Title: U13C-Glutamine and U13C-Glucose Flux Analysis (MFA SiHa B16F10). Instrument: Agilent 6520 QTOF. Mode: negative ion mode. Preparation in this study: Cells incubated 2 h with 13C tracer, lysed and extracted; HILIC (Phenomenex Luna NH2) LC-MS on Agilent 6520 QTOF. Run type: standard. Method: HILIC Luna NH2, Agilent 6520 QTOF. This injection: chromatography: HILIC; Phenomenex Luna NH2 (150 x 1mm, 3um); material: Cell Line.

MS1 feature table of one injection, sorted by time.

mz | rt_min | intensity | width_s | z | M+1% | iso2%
458.167 | 26.87 | 1.1e3 | 11 | - | - | -
434.247 | 26.87 | 1.1e3 | 16 | - | - | -
234.086 | 26.87 | 1.0e3 | 14 | - | - | -
714.369 | 26.87 | 9.4e2 | 8 | - | - | -
697.369 | 26.88 | 1.5e3 | 11 | - | - | -
606.341 | 26.88 | 1.3e3 | 16 | - | - | -
566.314 | 26.88 | 1.2e3 | 16 | - | - | -
490.271 | 26.88 | 1.1e3 | 14 | - | - | -
444.251 | 26.88 | 1.1e3 | 13 | - | - | -
721.368 | 26.88 | 1.0e3 | 6 | - | - | -
641.340 | 26.88 | 1.0e3 | 8 | - | - | -
647.351 | 26.88 | 9.6e2 | 12 | - | - | -
871.426 | 26.88 | 9.5e2 | 4 | - | - | -
956.965 | 26.88 | 9.5e2 | 5 | - | - | -
605.323 | 26.88 | 9.3e2 | 12 | - | - | -
527.280 | 26.88 | 9.2e2 | 4 | - | - | -
494.144 | 26.90 | 1.7e3 | 20 | - | - | -
474.287 | 26.90 | 1.6e3 | 21 | - | - | -
502.287 | 26.90 | 1.5e3 | 11 | - | - | -
606.346 | 26.90 | 1.4e3 | 8 | - | - | -
621.347 | 26.90 | 1.3e3 | 20 | - | - | -
353.144 | 26.90 | 1.3e3 | 15 | - | - | -
614.305 | 26.90 | 1.1e3 | 13 | - | - | -
719.386 | 26.90 | 1.1e3 | 13 | - | - | -
625.334 | 26.90 | 1.0e3 | 10 | - | - | -
769.407 | 26.90 | 9.7e2 | 12 | - | - | -
585.303 | 26.90 | 9.2e2 | 9 | - | - | -
431.233 | 26.92 | 2.4e3 | 30 | - | - | -
195.038 | 26.92 | 1.7e3 | 9 | - | - | -
682.369 | 26.92 | 1.6e3 | 33 | - | - | -
409.206 | 26.92 | 1.6e3 | 38 | - | - | -
642.341 | 26.92 | 1.5e3 | 9 | - | - | -
476.286 | 26.92 | 1.5e3 | 16 | - | - | -
700.366 | 26.92 | 1.4e3 | 16 | - | - | -
523.297 | 26.92 | 1.4e3 | 5 | - | - | -
698.360 | 26.92 | 1.3e3 | 28 | - | - | -
268.162 | 26.92 | 1.2e3 | 13 | - | - | -
510.292 | 26.92 | 1.2e3 | 8 | - | - | -
544.286 | 26.92 | 1.2e3 | 8 | - | - | -
580.320 | 26.92 | 1.1e3 | 9 | - | - | -
718.366 | 26.92 | 1.1e3 | 16 | - | - | -
742.387 | 26.92 | 1.1e3 | 13 | - | - | -
515.289 | 26.92 | 9.7e2 | 10 | - | - | -
590.350 | 26.93 | 1.4e3 | 21 | - | - | -
403.203 | 26.93 | 1.4e3 | 21 | - | - | -
745.385 | 26.93 | 1.3e3 | 12 | - | - | -
461.279 | 26.93 | 1.3e3 | 5 | - | - | -
622.328 | 26.93 | 1.3e3 | 12 | - | - | -
553.332 | 26.93 | 1.1e3 | 11 | - | - | -
531.307 | 26.93 | 1.1e3 | 8 | - | - | -
575.323 | 26.93 | 1.0e3 | 17 | - | - | -
809.425 | 26.93 | 1.0e3 | 6 | - | - | -
545.317 | 26.93 | 1.0e3 | 26 | - | - | -
739.392 | 26.93 | 9.7e2 | 15 | - | - | -
613.310 | 26.93 | 9.5e2 | 11 | - | - | -
318.157 | 26.95 | 2.1e3 | 20 | - | - | -
715.388 | 26.95 | 1.8e3 | 41 | - | - | -
626.335 | 26.95 | 1.6e3 | 18 | - | - | -
684.362 | 26.95 | 1.6e3 | 31 | - | - | -
658.359 | 26.95 | 1.4e3 | 22 | - | - | -
695.376 | 26.95 | 1.4e3 | 21 | - | - | -
633.368 | 26.95 | 1.3e3 | 18 | - | - | -
687.368 | 26.95 | 1.3e3 | 9 | - | - | -
713.378 | 26.95 | 1.2e3 | 14 | - | - | -
783.429 | 26.95 | 1.1e3 | 15 | - | - | -
670.359 | 26.95 | 1.1e3 | 9 | - | - | -
539.298 | 26.95 | 1.1e3 | 14 | - | - | -
591.332 | 26.95 | 1.0e3 | 12 | - | - | -
445.214 | 26.97 | 1.4e3 | 9 | - | - | -
496.145 | 26.97 | 1.4e3 | 14 | - | - | -
651.364 | 26.97 | 1.3e3 | 21 | - | - | -
157.130 | 26.97 | 1.3e3 | 14 | - | - | -
644.350 | 26.97 | 1.1e3 | 19 | - | - | -
647.363 | 26.97 | 1.1e3 | 14 | - | - | -
473.291 | 26.98 | 2.2e3 | 11 | - | - | -
489.282 | 26.98 | 1.8e3 | 8 | - | - | -
343.216 | 26.98 | 1.7e3 | 21 | - | - | -
657.354 | 26.98 | 1.6e3 | 13 | - | - | -
683.369 | 26.98 | 1.5e3 | 26 | - | - | -
477.283 | 26.98 | 1.5e3 | 14 | - | - | -
669.369 | 26.98 | 1.5e3 | 7 | - | - | -
819.427 | 26.98 | 1.4e3 | 10 | - | - | -
495.287 | 26.98 | 1.2e3 | 10 | - | - | -
642.346 | 26.98 | 1.2e3 | 18 | - | - | -
574.316 | 26.98 | 1.2e3 | 33 | - | - | -
730.384 | 26.98 | 1.2e3 | 16 | - | - | -
763.393 | 26.98 | 1.0e3 | 11 | - | - | -
677.369 | 26.98 | 9.4e2 | 6 | - | - | -
622.344 | 27.00 | 1.4e3 | 15 | - | - | -
635.364 | 27.00 | 1.4e3 | 21 | - | - | -
716.378 | 27.00 | 1.4e3 | 21 | - | - | -
510.301 | 27.00 | 1.3e3 | 15 | - | - | -
799.427 | 27.00 | 1.2e3 | 21 | - | - | -
544.295 | 27.00 | 1.1e3 | 7 | - | - | -
695.359 | 27.00 | 1.1e3 | 9 | - | - | -
720.352 | 27.00 | 1.1e3 | 13 | - | - | -
867.426 | 27.00 | 1.0e3 | 9 | - | - | -
699.387 | 27.03 | 2.4e3 | 26 | - | - | -
329.236 | 27.03 | 1.8e3 | 10 | - | - | -
685.370 | 27.03 | 1.7e3 | 25 | - | - | -
